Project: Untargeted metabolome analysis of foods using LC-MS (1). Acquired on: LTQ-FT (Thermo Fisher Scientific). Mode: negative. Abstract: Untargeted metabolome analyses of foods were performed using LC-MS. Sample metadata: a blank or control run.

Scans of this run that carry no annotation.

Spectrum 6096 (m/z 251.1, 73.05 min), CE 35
* 150.0/6
* 180.2/10
* 181.1/9
* 194.0/5
* 195.1/5
* 196.0/8
* 207.1/27
* 208.1/100
* 209.1/55
* 210.1/25
* 222.0/5
* 223.1/72
* 224.1/84
* 225.1/18

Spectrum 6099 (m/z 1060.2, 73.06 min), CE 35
* 809.3/32
* 810.3/100
* 811.2/24

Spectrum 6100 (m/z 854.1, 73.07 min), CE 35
* 558.2/47
* 559.2/49
* 560.2/13
* 603.1/88
* 604.2/28
* 809.2/100
* 810.2/60

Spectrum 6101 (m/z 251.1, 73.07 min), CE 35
* 149.0/5
* 150.1/8
* 180.2/10
* 189.1/4
* 193.1/5
* 194.3/11
* 207.1/25
* 208.1/100
* 209.1/82
* 210.0/20
* 222.2/5
* 223.2/51
* 224.1/92
* 225.1/11

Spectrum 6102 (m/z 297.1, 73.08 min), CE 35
* 166.8/14
* 181.2/11
* 183.1/100
* 184.1/14
* 197.3/13
* 207.3/7
* 235.2/13
* 237.4/7
* 239.0/11
* 253.3/81
* 255.2/7
* 279.1/64
* 285.3/10
* 297.4/15

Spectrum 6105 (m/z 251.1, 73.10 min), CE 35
* 146.9/4
* 149.0/4
* 166.0/3
* 180.1/11
* 182.1/6
* 196.0/3
* 207.1/29
* 208.2/50
* 209.2/53
* 210.1/12
* 222.1/8
* 223.1/43
* 224.1/100
* 225.2/8

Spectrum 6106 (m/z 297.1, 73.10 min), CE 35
* 137.1/5
* 183.0/100
* 184.0/7
* 197.1/20
* 217.4/5
* 229.1/7
* 235.3/6
* 251.1/18
* 253.2/62
* 255.4/5
* 278.7/49
* 279.5/39
* 282.3/7
* 297.5/9

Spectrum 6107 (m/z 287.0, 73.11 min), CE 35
* 243.3/2
* 251.1/100
* 269.2/6

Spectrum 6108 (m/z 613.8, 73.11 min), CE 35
* 362.9/12
* 378.2/16
* 427.5/13
* 525.2/14
* 529.2/17
* 537.4/23
* 545.2/11
* 552.3/28
* 567.0/67
* 568.4/14
* 569.2/100
* 570.2/63
* 585.7/24
* 590.7/47

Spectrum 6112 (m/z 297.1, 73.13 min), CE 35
* 170.0/6
* 183.0/91
* 184.0/18
* 197.0/14
* 198.2/5
* 225.1/16
* 229.1/11
* 239.4/5
* 251.3/15
* 252.4/9
* 253.4/62
* 267.6/5
* 279.2/100
* 297.3/20

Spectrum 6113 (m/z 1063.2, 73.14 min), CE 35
* 809.2/14
* 810.4/79
* 811.3/100
* 812.3/21

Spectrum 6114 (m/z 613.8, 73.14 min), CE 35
* 252.2/11
* 287.0/12
* 399.3/9
* 517.1/9
* 546.1/22
* 551.1/13
* 552.3/13
* 568.5/45
* 569.5/25
* 570.2/100
* 584.8/51
* 586.5/8
* 596.1/13
* 614.0/14

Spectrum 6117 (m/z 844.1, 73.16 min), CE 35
* 592.5/6
* 593.2/100

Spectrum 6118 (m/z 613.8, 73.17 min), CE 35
* 343.0/7
* 361.2/12
* 429.5/7
* 471.2/12
* 517.3/7
* 529.0/6
* 541.5/12
* 551.3/8
* 567.2/23
* 568.1/18
* 569.0/33
* 570.3/100
* 585.0/6
* 595.1/22

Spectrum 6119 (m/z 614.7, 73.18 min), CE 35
* 265.3/5
* 286.9/5
* 503.5/7
* 546.4/5
* 551.4/9
* 552.7/6
* 553.3/18
* 557.3/8
* 569.3/16
* 570.2/100
* 571.1/89
* 578.1/9
* 595.6/7
* 597.3/18

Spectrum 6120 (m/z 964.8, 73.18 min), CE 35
* 383.4/5
* 444.9/4
* 459.9/8
* 500.6/5
* 501.3/4
* 543.3/4
* 561.1/4
* 650.5/4
* 712.3/67
* 713.3/100
* 714.5/18
* 730.5/10
* 731.2/15
* 921.3/4

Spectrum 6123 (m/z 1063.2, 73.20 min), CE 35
* 809.3/12
* 810.2/54
* 811.2/100
* 812.2/20

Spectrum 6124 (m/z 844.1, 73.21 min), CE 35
* 593.1/48
* 594.2/100
* 595.1/94

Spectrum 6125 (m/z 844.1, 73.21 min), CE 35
* 593.1/100
* 594.1/30

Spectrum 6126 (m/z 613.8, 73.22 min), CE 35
* 342.2/22
* 362.3/8
* 431.0/9
* 459.3/11
* 523.5/19
* 526.8/10
* 544.6/13
* 545.7/13
* 552.4/11
* 568.5/15
* 569.5/31
* 570.1/100
* 581.1/13
* 584.9/9

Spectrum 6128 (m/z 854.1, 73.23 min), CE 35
* 558.1/15
* 559.2/43
* 560.2/30
* 561.2/7
* 603.1/25
* 604.1/63
* 605.1/12
* 810.2/100
* 811.3/38

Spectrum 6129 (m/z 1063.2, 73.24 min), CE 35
* 809.4/17
* 810.4/79
* 811.2/100
* 812.3/27

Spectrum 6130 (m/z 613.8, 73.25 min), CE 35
* 251.2/17
* 362.1/17
* 365.4/13
* 390.6/17
* 498.0/14
* 518.5/34
* 549.2/12
* 567.0/21
* 569.2/50
* 570.1/100
* 582.4/22
* 583.7/23
* 595.4/45
* 596.6/13

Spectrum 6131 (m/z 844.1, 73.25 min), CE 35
* 593.1/100
* 594.2/38

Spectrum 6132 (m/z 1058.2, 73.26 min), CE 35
* 807.2/100

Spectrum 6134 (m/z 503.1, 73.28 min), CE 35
* 251.1/100

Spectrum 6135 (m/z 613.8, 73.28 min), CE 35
* 251.1/11
* 253.0/11
* 360.8/14
* 385.2/10
* 483.1/13
* 545.3/7
* 551.5/16
* 567.2/43
* 569.3/33
* 570.3/100
* 581.1/8
* 586.2/17
* 590.6/7
* 596.0/28

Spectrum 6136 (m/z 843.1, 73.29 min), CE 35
* 467.0/2
* 591.1/100
* 592.2/27
* 593.2/20
* 623.1/2
* 727.6/3
* 774.8/3

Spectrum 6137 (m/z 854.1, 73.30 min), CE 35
* 558.2/18
* 559.2/33
* 560.2/28
* 561.2/7
* 603.2/24
* 604.2/57
* 605.2/15
* 810.2/100
* 811.3/37

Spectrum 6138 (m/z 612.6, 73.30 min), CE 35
* 345.2/46
* 361.1/64
* 414.5/26
* 473.4/24
* 515.9/25
* 524.8/27
* 542.8/18
* 551.3/33
* 567.1/32
* 568.6/100
* 569.5/28
* 582.8/35
* 595.1/68
* 598.1/20

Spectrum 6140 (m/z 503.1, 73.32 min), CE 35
* 251.2/100
* 457.3/3
* 485.2/3

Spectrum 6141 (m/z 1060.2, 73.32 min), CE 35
* 808.5/9
* 809.3/100

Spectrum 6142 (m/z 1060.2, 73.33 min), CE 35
* 809.3/100
* 810.2/45

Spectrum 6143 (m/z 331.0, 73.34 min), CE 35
* 118.8/2
* 181.0/11
* 234.9/12
* 243.4/5
* 251.6/3
* 269.3/4
* 285.1/6
* 287.2/5
* 293.0/3
* 295.2/3
* 312.2/18
* 313.3/100
* 314.4/5

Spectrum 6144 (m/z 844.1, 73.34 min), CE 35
* 593.1/100
* 594.2/40

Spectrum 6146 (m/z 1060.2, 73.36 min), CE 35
* 809.2/100

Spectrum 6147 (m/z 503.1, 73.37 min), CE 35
* 251.2/100
* 356.4/2
* 390.1/2
* 413.3/4
* 443.2/2
* 457.3/9
* 459.4/2
* 465.1/2
* 485.1/4

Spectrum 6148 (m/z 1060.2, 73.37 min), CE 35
* 809.2/100
* 810.2/50

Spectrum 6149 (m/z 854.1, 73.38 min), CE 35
* 558.1/48
* 559.3/38
* 603.1/83
* 808.3/4
* 809.2/100
* 810.4/3

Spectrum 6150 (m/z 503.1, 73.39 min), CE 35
* 251.0/100
* 252.2/34
* 324.4/6
* 429.5/7
* 430.2/5
* 431.1/7
* 432.2/8
* 436.2/7
* 442.7/5
* 458.2/17
* 459.1/7
* 468.2/25
* 485.4/7
* 486.2/8

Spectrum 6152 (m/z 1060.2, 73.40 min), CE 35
* 808.5/9
* 809.2/100

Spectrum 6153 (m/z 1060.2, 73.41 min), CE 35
* 809.2/100
* 810.2/50

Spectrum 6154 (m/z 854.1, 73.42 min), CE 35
* 558.1/47
* 559.2/21
* 602.5/6
* 603.2/63
* 809.2/100
* 810.2/3

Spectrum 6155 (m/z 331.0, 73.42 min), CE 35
* 181.1/7
* 215.2/4
* 234.6/3
* 235.2/23
* 253.3/4
* 283.1/4
* 285.2/11
* 287.1/8
* 293.3/8
* 312.3/20
* 313.3/100
* 314.3/5
* 315.5/9
* 317.1/4

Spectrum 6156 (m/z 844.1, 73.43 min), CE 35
* 593.1/100
* 594.2/47

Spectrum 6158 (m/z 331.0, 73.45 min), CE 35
* 181.0/4
* 234.8/8
* 245.1/3
* 251.4/3
* 269.2/7
* 271.3/3
* 285.3/3
* 287.2/7
* 299.5/5
* 312.7/17
* 313.4/100
* 314.3/10
* 315.3/6
* 331.1/7

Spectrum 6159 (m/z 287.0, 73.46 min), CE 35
* 242.2/3
* 243.1/5
* 251.2/100
* 253.3/2
* 269.3/10

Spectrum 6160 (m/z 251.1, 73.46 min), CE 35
* 148.9/15
* 179.9/10
* 180.9/11
* 193.0/8
* 207.1/12
* 208.3/92
* 209.1/58
* 210.2/18
* 211.1/13
* 223.3/36
* 224.1/100
* 225.1/17
* 234.3/11
* 235.2/28

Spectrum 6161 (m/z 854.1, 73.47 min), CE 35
* 524.3/3
* 556.3/3
* 558.4/49
* 559.2/22
* 590.1/3
* 601.7/3
* 603.2/96
* 809.2/100
* 810.4/4
* 812.8/2

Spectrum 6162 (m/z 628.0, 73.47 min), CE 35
* 377.0/100

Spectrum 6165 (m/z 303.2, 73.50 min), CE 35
* 285.2/100
* 287.1/3

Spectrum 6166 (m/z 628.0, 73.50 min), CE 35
* 375.0/2
* 377.1/100
* 379.7/2
* 610.2/3

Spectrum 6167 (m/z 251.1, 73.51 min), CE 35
* 106.9/10
* 150.7/11
* 153.1/12
* 180.1/20
* 196.2/15
* 208.0/65
* 209.1/100
* 210.5/54
* 217.0/11
* 222.1/21
* 223.1/33
* 224.2/88
* 225.2/41
* 235.3/81

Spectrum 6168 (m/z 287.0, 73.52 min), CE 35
* 225.2/4
* 243.3/4
* 251.1/100
* 269.1/15

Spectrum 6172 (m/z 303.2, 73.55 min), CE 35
* 285.3/100

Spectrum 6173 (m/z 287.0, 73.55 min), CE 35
* 224.3/2
* 225.4/2
* 242.2/7
* 243.2/11
* 251.2/100
* 268.3/5
* 269.2/15

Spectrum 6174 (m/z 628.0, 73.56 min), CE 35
* 331.3/2
* 375.0/5
* 377.0/100
* 443.9/3
* 532.1/3
* 564.0/2
* 609.8/2

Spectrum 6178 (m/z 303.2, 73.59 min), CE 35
* 285.2/100

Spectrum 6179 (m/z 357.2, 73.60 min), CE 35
* 185.1/2
* 243.1/3
* 263.3/3
* 271.3/2
* 285.3/3
* 287.1/3
* 301.4/4
* 311.0/7
* 313.3/5
* 315.4/3
* 323.4/7
* 329.2/2
* 339.3/100
* 341.4/14

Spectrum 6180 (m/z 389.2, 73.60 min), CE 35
* 227.4/7
* 233.2/13
* 243.1/7
* 261.4/18
* 275.2/14
* 289.2/16
* 303.2/8
* 321.0/9
* 343.2/21
* 345.1/15
* 346.7/8
* 370.7/10
* 371.3/100
* 373.3/12
